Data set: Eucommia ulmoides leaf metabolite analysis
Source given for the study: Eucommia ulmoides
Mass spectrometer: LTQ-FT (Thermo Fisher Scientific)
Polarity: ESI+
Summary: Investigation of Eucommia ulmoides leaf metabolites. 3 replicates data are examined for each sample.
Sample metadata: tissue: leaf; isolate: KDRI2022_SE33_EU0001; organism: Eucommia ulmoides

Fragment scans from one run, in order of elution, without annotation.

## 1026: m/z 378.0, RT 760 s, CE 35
peak_mz	Relative
310.0	100

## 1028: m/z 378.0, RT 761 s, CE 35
peak_mz	Relative
310.0	100

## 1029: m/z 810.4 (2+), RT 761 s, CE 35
peak_mz	Relative
1222.6	5
1221.5	7
1165.5	11
1164.5	20
1066.5	4
1065.5	8
994.5	4
801.7	3
793.9	3
793.2	8
788.5	9
787.9	13
737.4	8
736.6	100
728.5	3
727.7	5
722.7	14
681.0	5
680.1	57
671.3	2
666.1	16
456.2	2
439.2	2
308.3	3

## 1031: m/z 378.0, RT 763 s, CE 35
peak_mz	Relative
310.0	100

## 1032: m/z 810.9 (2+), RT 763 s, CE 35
peak_mz	Relative
1222.6	4
1221.6	7
1165.6	8
1164.5	16
1066.5	3
1065.5	8
995.5	2
994.4	4
801.7	3
793.6	8
792.9	3
788.6	7
787.9	11
736.6	100
728.5	2
727.7	5
722.6	13
680.5	20
679.9	30
666.1	14
308.2	2

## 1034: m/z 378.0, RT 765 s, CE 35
peak_mz	Relative
310.0	100

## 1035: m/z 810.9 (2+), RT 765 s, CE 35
peak_mz	Relative
1222.6	5
1221.5	7
1166.7	2
1165.6	9
1164.5	17
1066.5	3
1065.5	9
995.5	2
994.4	4
801.6	3
794.0	3
793.1	8
788.7	5
787.9	10
737.5	9
736.6	100
727.6	5
723.4	2
722.6	12
680.9	5
680.1	50
666.0	13
456.3	2
308.3	2

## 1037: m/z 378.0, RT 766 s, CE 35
peak_mz	Relative
310.0	100

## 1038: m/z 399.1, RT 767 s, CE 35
peak_mz	Relative
381.1	15
369.1	80
355.2	7
337.2	15
325.1	100
237.1	6
219.1	4
203.1	30

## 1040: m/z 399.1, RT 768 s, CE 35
peak_mz	Relative
381.2	14
369.1	82
355.2	7
337.2	13
325.2	100
237.2	5
219.2	4
203.1	30

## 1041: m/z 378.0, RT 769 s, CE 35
peak_mz	Relative
310.0	100

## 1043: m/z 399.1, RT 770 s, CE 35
peak_mz	Relative
381.2	13
369.2	78
355.2	7
337.3	15
325.2	100
237.2	6
219.1	4
203.1	29

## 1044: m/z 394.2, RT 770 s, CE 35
peak_mz	Relative
376.9	41
376.2	12
375.5	3
359.0	96
358.4	24
340.9	2
215.0	100
197.0	97
179.1	8

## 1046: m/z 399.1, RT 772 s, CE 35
peak_mz	Relative
381.2	13
369.1	84
355.2	7
337.3	13
325.2	100
237.2	6
219.1	5
203.1	31

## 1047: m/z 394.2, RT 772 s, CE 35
peak_mz	Relative
376.9	45
376.2	11
375.4	3
363.4	2
358.8	100
346.2	2
340.9	2
215.0	81
197.1	83
179.2	11

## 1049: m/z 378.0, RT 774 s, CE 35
peak_mz	Relative
310.0	100

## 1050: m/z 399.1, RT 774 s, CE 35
peak_mz	Relative
381.2	18
369.2	78
355.2	7
337.2	15
325.2	100
237.1	7
219.1	5
203.1	30

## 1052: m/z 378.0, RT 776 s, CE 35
peak_mz	Relative
310.0	100

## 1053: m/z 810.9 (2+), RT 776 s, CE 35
peak_mz	Relative
1222.5	4
1221.5	8
1165.6	9
1164.5	18
1066.6	3
1065.5	8
994.4	5
801.6	4
794.0	3
793.1	8
788.5	12
787.8	10
737.4	9
736.6	100
727.7	5
722.6	14
681.0	4
680.1	54
666.0	16
308.1	2

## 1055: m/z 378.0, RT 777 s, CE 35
peak_mz	Relative
310.0	100

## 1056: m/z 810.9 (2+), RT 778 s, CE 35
peak_mz	Relative
1222.6	4
1221.6	7
1166.5	2
1165.6	9
1164.5	18
1066.5	4
1065.5	8
994.4	5
801.6	3
793.3	9
788.5	9
787.9	9
737.4	6
736.6	100
727.7	4
722.6	14
680.5	23
679.8	34
666.0	13
456.2	2
308.2	2

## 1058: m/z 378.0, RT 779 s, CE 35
peak_mz	Relative
310.0	100

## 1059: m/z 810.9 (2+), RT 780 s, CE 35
peak_mz	Relative
1222.6	4
1221.5	8
1165.6	9
1164.5	17
1066.5	4
1065.5	7
994.4	5
801.7	3
793.6	7
792.8	3
789.0	3
788.1	17
737.4	6
736.6	100
727.7	6
723.1	7
722.4	9
680.5	30
679.8	28
666.5	6
665.8	9
456.2	2
308.2	3

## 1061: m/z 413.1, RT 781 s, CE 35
peak_mz	Relative
395.1	100
377.1	2
369.2	9
351.1	2
251.1	9
233.1	54
215.1	8
203.1	18
185.1	7

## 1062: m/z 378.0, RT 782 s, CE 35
peak_mz	Relative
360.1	2
310.0	100

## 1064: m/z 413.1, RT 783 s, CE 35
peak_mz	Relative
395.1	100
377.2	2
369.2	8
251.2	8
233.1	52
215.1	6
203.1	17
185.1	5

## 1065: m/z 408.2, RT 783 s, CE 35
peak_mz	Relative
390.0	30
372.7	94
355.1	6
354.4	4
337.0	6
211.0	100
193.0	32
175.1	9

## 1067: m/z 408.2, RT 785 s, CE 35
peak_mz	Relative
390.0	26
372.7	94
355.1	9
354.3	2
337.1	6
210.9	100
193.1	33
175.1	7

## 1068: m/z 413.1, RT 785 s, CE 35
peak_mz	Relative
395.1	100
369.2	8
251.1	7
233.0	63
215.1	7
203.1	16
185.1	6

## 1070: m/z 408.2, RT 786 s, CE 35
peak_mz	Relative
389.9	17
372.8	80
372.2	15
355.0	8
337.0	4
211.0	100
193.0	33
175.0	7

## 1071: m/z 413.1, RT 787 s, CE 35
peak_mz	Relative
395.1	100
377.2	2
369.1	7
351.2	2
251.0	6
233.0	68
215.1	7
205.1	2
203.1	15
185.1	7

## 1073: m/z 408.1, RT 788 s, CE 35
peak_mz	Relative
390.0	16
372.8	96
372.1	6
355.1	6
336.8	6
282.2	2
211.0	100
193.0	30
175.1	5

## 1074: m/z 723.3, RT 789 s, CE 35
peak_mz	Relative
705.1	100
687.6	4
687.0	7
680.1	4
677.3	5
666.1	2
625.2	48
608.3	16
607.1	13
590.3	5
561.4	4
553.6	3
547.3	2
543.1	9
540.3	2
527.2	2
523.5	5
513.1	2
509.0	2
480.1	8
381.1	30
373.3	62
371.2	3
333.0	3
253.2	3

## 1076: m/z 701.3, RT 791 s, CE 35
peak_mz	Relative
684.9	28
684.1	17
683.3	100
673.3	9
630.0	8
623.2	15
608.1	9
581.6	10
566.5	8
553.2	27
539.3	13
531.1	8
525.1	14
511.2	60
434.9	20
425.1	10
417.0	12
416.0	15
411.3	12
391.3	10
353.1	10
351.2	21
350.3	12
349.3	18
337.2	9
332.9	16
311.1	14
271.1	24

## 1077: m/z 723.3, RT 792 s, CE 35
peak_mz	Relative
705.9	6
705.1	100
687.2	15
680.3	4
677.3	4
667.0	3
635.4	4
625.1	43
608.3	9
607.2	19
570.5	4
543.2	7
531.4	6
527.3	6
523.3	5
514.4	4
497.0	2
481.6	3
480.1	8
462.3	5
435.4	2
416.6	4
408.4	2
389.2	7
381.1	33
373.2	57
347.2	3
329.3	3

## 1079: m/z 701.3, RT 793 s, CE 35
peak_mz	Relative
684.5	14
683.4	29
674.4	19
650.4	19
641.5	32
630.4	22
568.8	19
556.9	38
540.7	11
521.2	19
519.2	47
517.0	35
511.3	100
436.2	90
405.1	8
393.5	15
392.1	28
390.2	35
374.2	18
368.6	16
355.1	12
351.3	79
349.3	30
307.0	26
305.3	25
297.4	39
269.1	32
204.0	20

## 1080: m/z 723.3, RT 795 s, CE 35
peak_mz	Relative
705.2	35
687.2	4
680.6	6
679.9	4
643.6	2
633.6	2
625.2	25
608.2	5
607.2	6
590.1	5
589.3	4
575.0	3
570.8	2
561.2	2
559.1	2
549.2	3
543.2	8
523.3	9
514.4	3
480.3	4
413.2	2
389.2	4
381.0	10
373.2	100
355.0	3
237.3	2
235.5	3

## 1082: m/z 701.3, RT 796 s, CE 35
peak_mz	Relative
682.9	28
679.3	48
664.8	41
647.5	21
642.4	21
632.6	20
579.4	18
531.3	11
525.3	16
511.4	23
485.0	29
445.5	19
429.1	16
422.9	13
391.1	45
389.2	21
387.5	65
371.0	55
351.2	78
350.4	77
349.2	100
347.4	28
332.9	34
305.5	22
304.3	37

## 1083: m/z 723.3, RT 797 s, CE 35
peak_mz	Relative
705.2	6
607.1	3
548.3	2
373.2	100

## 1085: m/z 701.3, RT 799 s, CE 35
peak_mz	Relative
683.3	54
679.3	22
669.1	17
665.2	8
642.3	49
641.3	11
615.3	21
595.5	11
586.1	20
540.5	42
531.2	47
526.2	74
521.3	25
512.8	9
511.2	52
508.9	17
498.4	24
407.3	27
401.2	13
390.9	39
389.2	23
387.4	23
371.0	22
351.1	100
310.2	29
305.1	20
279.1	18
235.2	33

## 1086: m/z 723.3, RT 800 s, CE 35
peak_mz	Relative
705.1	55
687.2	6
677.3	3
665.6	3
625.3	28
609.1	2
608.2	11
607.1	14
590.2	5
549.3	3
548.2	4
547.2	4
543.1	4
523.1	2
480.2	4
462.3	4
381.2	17
373.2	100
347.2	2

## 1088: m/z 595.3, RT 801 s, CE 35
peak_mz	Relative
584.4	4
577.2	100
574.9	5
563.4	6
551.1	5
545.3	7
510.8	3
497.0	5
491.3	5
448.3	8
434.0	24
422.4	10
420.2	9
415.4	3
414.7	5
397.3	10
395.5	8
389.2	32
383.4	20
382.4	5
381.2	8
373.1	8
368.1	4
351.2	4
343.3	4
244.9	69
236.2	3
195.1	7

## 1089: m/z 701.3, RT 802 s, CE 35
peak_mz	Relative
681.5	53
669.1	38
664.9	28
655.1	55
653.2	28
651.1	49
646.6	38
641.3	28
633.1	58
611.2	33
595.0	100
560.8	39
545.7	67
539.3	78
535.0	40
512.8	65
511.3	37
509.3	40
457.1	28
453.7	38
451.2	33
435.1	38
403.2	34
390.7	50
351.2	47
350.3	39
349.1	37
303.3	31

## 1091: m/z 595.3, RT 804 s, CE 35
peak_mz	Relative
578.3	7
577.3	74
563.2	13
559.2	4
551.1	6
549.2	6
535.9	7
519.8	4
497.1	4
493.2	4
473.5	8
448.1	4
434.2	64
433.3	11
422.4	8
421.2	7
420.2	7
415.3	10
397.2	26
389.0	18
383.3	23
382.7	6
373.4	8
351.2	33
343.1	4
252.0	4
245.0	100
195.2	6

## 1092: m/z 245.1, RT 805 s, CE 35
peak_mz	Relative
163.0	100
146.1	5

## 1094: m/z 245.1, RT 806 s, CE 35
peak_mz	Relative
163.1	100
146.1	4

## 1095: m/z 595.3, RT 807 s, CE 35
peak_mz	Relative
586.2	6
578.2	10
577.2	98
576.5	11
575.0	10
563.3	23
549.0	7
496.8	10
492.2	8
479.0	8
469.2	8
434.2	90
422.2	13
420.4	14
407.2	7
397.2	47
385.1	7
383.3	74
382.2	12
381.1	14
368.3	7
365.3	9
351.1	100
349.0	7
245.0	97
195.0	9
181.1	7
174.0	8

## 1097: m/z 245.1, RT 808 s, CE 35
peak_mz	Relative
163.0	100
146.1	4

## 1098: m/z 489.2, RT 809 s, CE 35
peak_mz	Relative
479.0	2
471.1	30
469.1	2
453.3	3
445.1	2
443.1	3
366.6	3
327.1	3
315.0	4
309.2	3
275.3	2
245.0	100
163.1	56
146.2	14
145.1	7

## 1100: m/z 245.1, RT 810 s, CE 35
peak_mz	Relative
163.1	100
146.1	4

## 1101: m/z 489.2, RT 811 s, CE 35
peak_mz	Relative
471.1	17
447.9	3
443.2	2
439.0	4
429.2	3
384.9	4
383.0	2
367.1	6
316.3	3
315.1	9
244.9	100
163.1	66
146.0	18
145.2	7
